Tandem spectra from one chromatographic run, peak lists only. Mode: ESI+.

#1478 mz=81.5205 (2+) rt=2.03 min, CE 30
41.039,13%
42.034,23%
49.499,17%
53.039,18%
56.965,48%
58.505,50%
61.007,12%
67.510,52%
70.013,76%
79.018,100%

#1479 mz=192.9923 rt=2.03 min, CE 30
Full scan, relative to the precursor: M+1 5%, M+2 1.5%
61.011,12%
102.997,13%
118.065,9%
121.008,100%
132.958,5%
139.018,46%
146.060,6%
148.972,17%
192.993,61%

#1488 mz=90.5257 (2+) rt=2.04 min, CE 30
42.034,24%
44.050,94%
56.965,23%
70.013,75%
72.937,35%
77.999,58%
79.018,100%
87.004,70%
88.004,98%
113.964,22%

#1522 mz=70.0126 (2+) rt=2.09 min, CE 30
42.034,40%
49.499,29%
56.965,91%
58.505,86%
61.007,8%
67.510,100%
70.013,64%
76.515,13%
79.018,96%
88.023,10%

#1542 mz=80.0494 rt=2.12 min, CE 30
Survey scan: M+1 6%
53.039,3%
56.965,5%
61.011,20%
62.018,3%
63.998,33%
70.013,8%
80.049,100%

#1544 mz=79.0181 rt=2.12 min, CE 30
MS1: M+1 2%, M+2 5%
42.034,1%
56.965,1%
58.505,1%
61.011,4%
62.018,1%
63.998,6%
70.013,2%
79.021,100%

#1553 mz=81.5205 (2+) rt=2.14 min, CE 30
41.039,13%
42.034,23%
49.499,18%
53.039,11%
56.965,49%
58.505,48%
61.007,12%
67.510,52%
70.013,77%
79.018,100%

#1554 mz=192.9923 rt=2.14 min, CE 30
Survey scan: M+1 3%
61.011,16%
102.997,16%
118.065,11%
121.008,100%
132.958,5%
139.018,44%
146.060,9%
148.972,23%
192.993,60%

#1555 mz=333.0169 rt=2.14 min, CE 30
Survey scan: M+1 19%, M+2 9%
149.005,63%
165.000,52%
174.000,13%
176.016,44%
192.011,53%
220.006,100%
238.016,46%
248.001,13%
263.996,16%
310.001,15%

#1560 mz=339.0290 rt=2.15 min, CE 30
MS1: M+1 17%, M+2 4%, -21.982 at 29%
105.033,100%
121.008,23%
149.003,10%
207.024,12%
222.071,12%
225.034,30%
250.065,12%
251.013,10%
267.045,23%
269.024,15%

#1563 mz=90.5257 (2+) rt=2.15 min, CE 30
42.034,25%
44.050,49%
70.013,51%
72.937,15%
77.999,58%
78.999,19%
79.018,70%
87.004,73%
88.004,100%
113.964,24%

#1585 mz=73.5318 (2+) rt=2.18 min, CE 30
55.054,10%
56.050,5%
59.521,5%
62.024,38%
71.029,100%
71.530,11%
80.034,4%
82.537,5%

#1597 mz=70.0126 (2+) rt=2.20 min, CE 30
42.034,28%
49.499,11%
56.965,63%
58.505,65%
67.510,100%
70.013,42%
74.518,6%
76.515,13%
79.018,77%
88.023,9%

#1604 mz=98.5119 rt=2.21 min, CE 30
56.965,100%
77.999,4%
87.004,5%
88.004,5%

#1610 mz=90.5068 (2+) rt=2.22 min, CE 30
42.034,27%
44.050,44%
70.013,51%
77.999,73%
78.999,22%
79.018,65%
87.004,85%
88.004,100%
113.964,28%
115.964,15%

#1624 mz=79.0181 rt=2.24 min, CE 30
56.965,1%
61.011,4%
62.018,1%
63.998,7%
70.013,2%
79.021,100%

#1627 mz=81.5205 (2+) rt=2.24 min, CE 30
41.039,16%
42.034,17%
49.499,10%
53.039,7%
56.965,39%
58.505,48%
67.510,53%
70.013,68%
79.018,100%
88.023,11%

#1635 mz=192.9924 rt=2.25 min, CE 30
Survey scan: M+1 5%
61.011,17%
102.997,13%
118.065,6%
121.008,100%
132.958,5%
139.018,47%
146.061,5%
148.972,25%
174.982,4%
192.993,62%

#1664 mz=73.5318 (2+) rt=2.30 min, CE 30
56.050,6%
59.521,6%
62.024,37%
71.029,100%
71.530,11%
80.034,4%
82.537,6%

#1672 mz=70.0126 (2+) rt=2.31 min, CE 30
41.039,9%
42.034,27%
49.499,7%
56.965,60%
58.505,62%
67.510,100%
70.013,39%
76.515,17%
79.018,75%
88.023,11%

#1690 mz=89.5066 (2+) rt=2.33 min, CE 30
42.034,15%
44.050,23%
72.081,31%
77.999,79%
79.018,6%
87.004,100%
88.004,12%
89.507,8%
113.964,27%
131.974,10%

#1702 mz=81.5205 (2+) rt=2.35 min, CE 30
41.039,33%
42.034,18%
49.499,9%
56.965,37%
58.505,47%
67.510,51%
70.013,68%
79.018,100%
79.054,9%
88.023,11%

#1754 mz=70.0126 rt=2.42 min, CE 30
40.494,4%
41.039,22%
42.034,38%
49.499,24%
56.965,83%
58.505,77%
61.007,5%
67.510,100%
70.013,40%

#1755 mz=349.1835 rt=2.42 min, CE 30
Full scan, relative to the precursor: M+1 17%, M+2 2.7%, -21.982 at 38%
70.065,1%
84.081,1%
86.096,1%
110.071,1%
120.081,1%
156.077,1%
217.990,1%
333.105,1%
349.183,100%

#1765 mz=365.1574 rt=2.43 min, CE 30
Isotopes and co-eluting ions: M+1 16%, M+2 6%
70.065,1%
72.081,1%
86.096,1%
365.157,100%

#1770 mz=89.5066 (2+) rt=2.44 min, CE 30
42.034,14%
44.050,27%
72.081,29%
77.999,84%
79.018,5%
87.004,100%
88.004,12%
89.507,8%
113.964,28%
131.974,9%

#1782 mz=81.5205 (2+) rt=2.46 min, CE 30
41.039,42%
42.034,21%
49.499,9%
56.965,38%
58.505,49%
67.510,55%
70.013,65%
79.018,100%
79.054,15%
88.023,10%

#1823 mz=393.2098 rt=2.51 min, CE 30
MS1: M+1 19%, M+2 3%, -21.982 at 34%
72.081,1%
86.097,1%
140.071,1%
156.077,2%
256.082,2%
376.198,1%
393.209,100%

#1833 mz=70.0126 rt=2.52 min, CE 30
41.039,21%
42.034,34%
49.499,24%
56.965,80%
58.505,70%
61.007,5%
67.510,100%
70.013,42%

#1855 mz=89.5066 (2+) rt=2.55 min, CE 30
42.034,16%
44.049,30%
72.081,34%
77.999,81%
87.004,100%
88.004,9%
89.507,9%
98.512,6%
113.964,28%
131.974,9%

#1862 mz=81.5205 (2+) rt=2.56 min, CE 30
41.039,59%
42.034,20%
49.499,9%
56.965,40%
58.505,49%
67.510,51%
70.013,66%
79.018,100%
79.054,20%
88.023,11%

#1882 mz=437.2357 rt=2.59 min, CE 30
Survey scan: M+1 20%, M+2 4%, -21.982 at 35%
437.078,1%
437.110,1%
437.235,100%
437.361,1%
437.393,1%

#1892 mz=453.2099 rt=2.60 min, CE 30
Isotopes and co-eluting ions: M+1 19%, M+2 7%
50.357,5%
453.210,100%

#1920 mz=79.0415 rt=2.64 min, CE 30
52.031,7%
61.011,41%
62.019,6%
63.998,55%
79.041,100%

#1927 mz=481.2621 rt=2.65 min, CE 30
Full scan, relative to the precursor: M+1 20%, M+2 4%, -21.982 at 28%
137.060,1%
481.262,100%

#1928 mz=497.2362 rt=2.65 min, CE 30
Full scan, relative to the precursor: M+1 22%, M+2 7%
70.065,1%
213.123,1%
497.236,100%

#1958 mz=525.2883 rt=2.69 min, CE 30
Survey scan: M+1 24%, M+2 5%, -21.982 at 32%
97.028,1%
525.288,100%

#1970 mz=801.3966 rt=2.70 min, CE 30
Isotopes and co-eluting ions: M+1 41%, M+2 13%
84.081,74%
213.123,21%
240.134,22%
304.133,24%
339.203,33%
403.201,59%
525.282,19%
561.286,18%
589.280,100%
801.400,21%

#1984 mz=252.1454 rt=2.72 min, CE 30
120.081,71%
146.060,12%
152.057,67%
166.086,5%
188.071,32%
206.081,100%
207.085,9%
252.146,24%

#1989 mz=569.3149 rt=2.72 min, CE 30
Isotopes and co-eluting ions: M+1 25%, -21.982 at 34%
569.220,3%
569.314,100%
569.495,1%
569.550,1%

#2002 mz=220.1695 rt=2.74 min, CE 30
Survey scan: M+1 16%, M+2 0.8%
176.144,4%
220.170,100%

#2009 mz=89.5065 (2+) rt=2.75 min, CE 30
42.034,15%
44.050,50%
72.081,43%
77.999,79%
87.004,100%
88.004,10%
89.507,9%
98.512,7%
113.964,30%
131.974,8%

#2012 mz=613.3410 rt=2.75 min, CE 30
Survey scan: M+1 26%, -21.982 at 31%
612.212,1%
613.246,3%
613.340,100%
613.550,1%
613.602,1%

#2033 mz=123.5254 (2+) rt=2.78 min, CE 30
79.054,43%
81.070,37%
82.014,31%
89.015,48%
98.020,100%
100.024,38%
107.025,24%
112.017,70%
121.023,85%
177.022,52%

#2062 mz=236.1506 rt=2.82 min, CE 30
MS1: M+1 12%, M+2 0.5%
136.062,73%
236.151,100%

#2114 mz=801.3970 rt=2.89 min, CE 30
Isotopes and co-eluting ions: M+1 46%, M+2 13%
84.081,71%
213.124,20%
240.134,21%
304.133,21%
339.203,31%
403.201,50%
525.282,18%
589.280,100%
590.283,18%
801.401,23%

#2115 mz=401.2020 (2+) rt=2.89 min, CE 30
84.081,80%
116.071,36%
130.065,28%
159.092,31%
213.123,100%
240.135,18%
304.133,21%
339.203,28%
403.201,56%
589.280,49%

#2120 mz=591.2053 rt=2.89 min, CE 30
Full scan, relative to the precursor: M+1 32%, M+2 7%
84.081,7%
132.084,13%
185.042,3%
201.037,8%
203.052,7%
232.071,19%
233.078,7%
288.138,2%
381.130,7%
591.205,100%

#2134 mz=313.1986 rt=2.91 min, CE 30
120.081,3%
137.059,2%
151.075,3%
181.074,9%
189.091,2%
227.079,5%
269.090,48%
270.092,4%
313.199,100%

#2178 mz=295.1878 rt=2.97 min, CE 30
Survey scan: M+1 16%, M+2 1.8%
121.065,2%
150.091,1%
152.057,1%
225.147,1%
277.138,1%
277.179,1%
295.188,100%

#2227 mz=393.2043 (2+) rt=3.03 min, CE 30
116.071,22%
130.065,15%
132.084,100%
136.062,28%
159.092,18%
213.124,56%
273.149,18%
288.138,38%
387.206,54%
573.285,33%

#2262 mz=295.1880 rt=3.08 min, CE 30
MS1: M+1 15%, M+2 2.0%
86.096,1%
111.042,1%
121.065,1%
150.092,1%
196.094,1%
277.140,1%
295.188,100%

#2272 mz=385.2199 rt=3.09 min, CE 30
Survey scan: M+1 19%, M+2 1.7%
137.059,1%
201.055,1%
243.148,1%
339.216,1%
385.220,100%

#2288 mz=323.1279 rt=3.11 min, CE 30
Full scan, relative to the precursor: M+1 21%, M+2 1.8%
136.051,20%
147.044,49%
151.075,78%
175.075,89%
176.083,100%
185.060,29%
277.125,19%
291.102,16%
292.109,74%
305.117,39%

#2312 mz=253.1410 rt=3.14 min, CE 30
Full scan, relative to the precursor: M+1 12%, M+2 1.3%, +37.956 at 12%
81.070,1%
109.101,1%
110.071,1%
120.081,1%
121.101,1%
205.120,1%
235.086,1%
235.122,2%
235.170,1%
253.141,100%

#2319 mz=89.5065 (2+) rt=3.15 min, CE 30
42.034,18%
44.050,83%
45.034,9%
72.081,30%
77.999,69%
87.004,100%
89.507,15%
98.512,9%
113.964,27%
131.974,8%

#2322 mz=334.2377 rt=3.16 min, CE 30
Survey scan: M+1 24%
136.062,2%
272.199,1%
274.202,1%
290.211,1%
291.146,1%
334.238,100%

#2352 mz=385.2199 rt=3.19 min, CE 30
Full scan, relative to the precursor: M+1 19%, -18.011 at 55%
70.065,1%
201.054,1%
304.201,1%
367.210,3%
385.219,100%

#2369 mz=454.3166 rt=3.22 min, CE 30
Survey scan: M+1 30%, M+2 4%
144.102,100%
454.317,20%

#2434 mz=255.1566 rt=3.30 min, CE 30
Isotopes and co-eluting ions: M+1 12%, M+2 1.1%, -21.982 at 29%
81.070,1%
93.070,1%
95.085,1%
97.065,1%
109.101,1%
125.060,1%
229.061,1%
255.157,100%

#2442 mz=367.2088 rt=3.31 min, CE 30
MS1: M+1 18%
349.198,3%
367.209,100%

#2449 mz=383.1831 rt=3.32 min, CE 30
84.081,18%
197.079,26%
207.066,43%
311.146,48%
337.202,19%
338.232,29%
338.272,27%
365.193,100%
365.267,31%

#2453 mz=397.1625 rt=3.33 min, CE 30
127.000,9%
210.186,11%
249.146,37%
268.191,13%
293.136,100%
294.140,7%
311.146,21%
353.157,44%
367.151,8%
379.247,13%

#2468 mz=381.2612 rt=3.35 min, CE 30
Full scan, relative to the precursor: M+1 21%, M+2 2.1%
136.062,2%
137.046,1%
147.044,1%
235.144,1%
241.181,1%
338.228,2%
338.272,1%
362.202,1%
363.184,1%
381.261,100%

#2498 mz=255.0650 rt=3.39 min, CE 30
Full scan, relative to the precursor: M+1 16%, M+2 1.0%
254.995,1%
255.009,1%
255.065,100%
255.120,1%
255.156,8%

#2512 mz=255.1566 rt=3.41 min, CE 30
254.996,1%
255.009,1%
255.065,100%
255.156,6%

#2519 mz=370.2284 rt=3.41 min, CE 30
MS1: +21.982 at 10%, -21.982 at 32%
151.076,1%
175.075,1%
177.055,7%
178.058,2%
304.110,1%
335.129,2%
341.140,1%
351.215,1%
353.139,2%
370.228,100%

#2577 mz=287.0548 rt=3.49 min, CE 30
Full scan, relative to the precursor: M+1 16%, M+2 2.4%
286.970,1%
287.055,100%
287.120,1%
287.138,1%

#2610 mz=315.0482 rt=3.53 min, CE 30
86.060,7%
114.128,6%
120.066,7%
198.113,6%
243.102,6%
259.097,5%
279.139,5%
287.055,6%
300.064,8%
315.049,100%

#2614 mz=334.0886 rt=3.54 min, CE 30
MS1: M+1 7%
272.058,6%
272.259,3%
273.062,2%
288.053,2%
289.060,2%
291.145,2%
317.056,27%
318.061,19%
319.066,4%
334.090,100%

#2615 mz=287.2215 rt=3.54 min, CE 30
69.070,45%
81.070,100%
95.086,89%
109.101,72%
121.101,52%
133.101,55%
147.117,51%
153.055,84%
163.039,88%
269.081,76%

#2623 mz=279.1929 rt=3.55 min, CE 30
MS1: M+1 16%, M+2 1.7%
69.070,1%
81.070,1%
95.086,1%
279.193,100%

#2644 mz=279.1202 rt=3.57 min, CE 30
279.119,4%
279.158,8%
279.193,100%
279.271,1%

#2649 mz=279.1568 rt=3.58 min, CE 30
279.118,3%
279.158,12%
279.193,100%
279.256,1%
279.272,1%

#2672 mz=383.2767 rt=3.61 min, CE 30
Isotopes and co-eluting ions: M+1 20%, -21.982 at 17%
353.267,1%
383.277,100%

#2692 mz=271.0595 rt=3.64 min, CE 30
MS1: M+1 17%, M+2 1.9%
270.983,1%
271.060,100%
271.121,1%
271.137,1%

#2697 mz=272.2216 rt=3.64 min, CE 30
271.060,27%
271.986,1%
272.002,1%
272.064,100%
272.125,1%
272.140,1%

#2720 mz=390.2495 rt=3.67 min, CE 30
136.062,100%
137.060,7%
272.201,5%
361.055,7%
372.251,35%
373.255,5%

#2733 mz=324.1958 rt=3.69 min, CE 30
69.070,2%
81.070,4%
93.070,2%
95.086,5%
103.054,4%
107.049,4%
109.101,2%
131.049,5%
176.143,12%
324.195,100%

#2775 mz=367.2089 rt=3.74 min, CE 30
107.085,1%
137.017,1%
146.088,1%
309.840,2%
331.156,1%
349.200,4%
367.212,100%

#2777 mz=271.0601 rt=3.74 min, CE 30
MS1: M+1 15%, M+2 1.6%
159.081,1%
271.060,100%

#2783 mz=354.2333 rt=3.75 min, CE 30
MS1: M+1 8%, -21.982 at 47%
353.114,1%
353.229,100%
353.344,1%
354.233,64%
354.348,1%

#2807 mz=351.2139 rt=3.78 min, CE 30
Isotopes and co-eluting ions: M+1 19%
333.204,2%
351.214,100%

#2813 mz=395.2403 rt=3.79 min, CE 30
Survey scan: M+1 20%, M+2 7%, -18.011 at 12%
121.101,1%
395.240,100%

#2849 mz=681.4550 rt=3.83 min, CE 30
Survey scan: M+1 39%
315.183,4%
333.192,12%
335.183,6%
351.203,100%
352.204,23%
353.220,32%
354.221,7%
529.309,5%
573.125,5%

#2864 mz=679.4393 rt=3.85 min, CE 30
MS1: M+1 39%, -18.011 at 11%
203.180,6%
331.118,4%
333.188,15%
334.193,5%
349.190,6%
351.204,100%
352.208,15%
353.221,5%
369.195,6%

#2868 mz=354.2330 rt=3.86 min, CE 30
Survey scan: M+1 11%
62.060,1%
81.070,1%
335.217,1%
354.233,100%

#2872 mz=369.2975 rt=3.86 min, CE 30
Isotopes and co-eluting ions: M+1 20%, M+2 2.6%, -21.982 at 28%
272.185,1%
369.297,100%

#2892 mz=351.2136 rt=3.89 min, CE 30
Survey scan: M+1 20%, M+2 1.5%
333.203,1%
351.214,100%

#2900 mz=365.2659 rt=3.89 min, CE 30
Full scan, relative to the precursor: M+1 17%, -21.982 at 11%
81.070,1%
86.096,2%
132.102,1%
195.099,1%
221.115,1%
275.200,1%
303.196,1%
335.256,2%
365.269,100%

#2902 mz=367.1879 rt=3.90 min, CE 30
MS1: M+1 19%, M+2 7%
81.070,25%
86.096,100%
132.102,51%
277.215,34%
305.210,28%
349.199,32%

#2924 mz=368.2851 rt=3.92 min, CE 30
81.070,1%
86.096,2%
116.012,1%
128.085,1%
236.051,1%
337.274,1%
368.286,100%

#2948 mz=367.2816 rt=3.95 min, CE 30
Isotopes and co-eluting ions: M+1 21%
86.097,1%
367.283,100%

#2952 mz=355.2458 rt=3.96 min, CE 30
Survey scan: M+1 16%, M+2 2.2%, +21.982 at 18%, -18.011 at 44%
62.060,1%
81.070,1%
273.185,1%
291.196,1%
323.183,1%
355.245,100%

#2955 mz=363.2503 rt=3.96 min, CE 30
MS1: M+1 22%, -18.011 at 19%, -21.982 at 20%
120.081,1%
256.263,1%
275.199,1%
277.178,1%
300.290,3%
301.294,1%
345.246,1%
363.253,100%

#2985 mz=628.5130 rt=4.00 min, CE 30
69.935,100%
280.263,8%
298.272,12%
316.285,89%
317.288,14%
457.163,12%
458.170,7%
489.192,38%
490.192,8%
597.235,7%

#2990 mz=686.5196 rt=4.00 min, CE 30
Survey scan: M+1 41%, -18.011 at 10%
280.263,10%
298.275,11%
316.285,100%
317.288,15%
510.327,5%
511.339,9%

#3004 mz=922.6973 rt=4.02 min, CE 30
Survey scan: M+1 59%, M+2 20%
280.263,9%
298.274,11%
316.285,100%
317.288,12%

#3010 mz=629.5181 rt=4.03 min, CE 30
69.935,100%
70.046,24%
316.285,29%
317.289,15%
444.193,14%
456.155,13%
457.163,31%
458.172,18%
489.190,75%
490.195,28%

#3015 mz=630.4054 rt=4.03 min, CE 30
69.935,4%
70.046,5%
316.285,2%
317.288,2%
457.161,1%
458.170,2%
489.189,3%
490.192,4%
491.200,1%
630.406,100%

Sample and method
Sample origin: Medicago sativa (alfalfa silage)
Acquired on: Thermo Orbitrap Exploris 120
Material: alfalfa silage
Method: positive mode
Treatment: no inoculation (water spray control)
This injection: chromatography: Reversed phase; Phenomenex Kinetex HILIC (50 x 2.1 mm, 2.6 μm); sample source: CK Silage; factor: No inoculation
Study: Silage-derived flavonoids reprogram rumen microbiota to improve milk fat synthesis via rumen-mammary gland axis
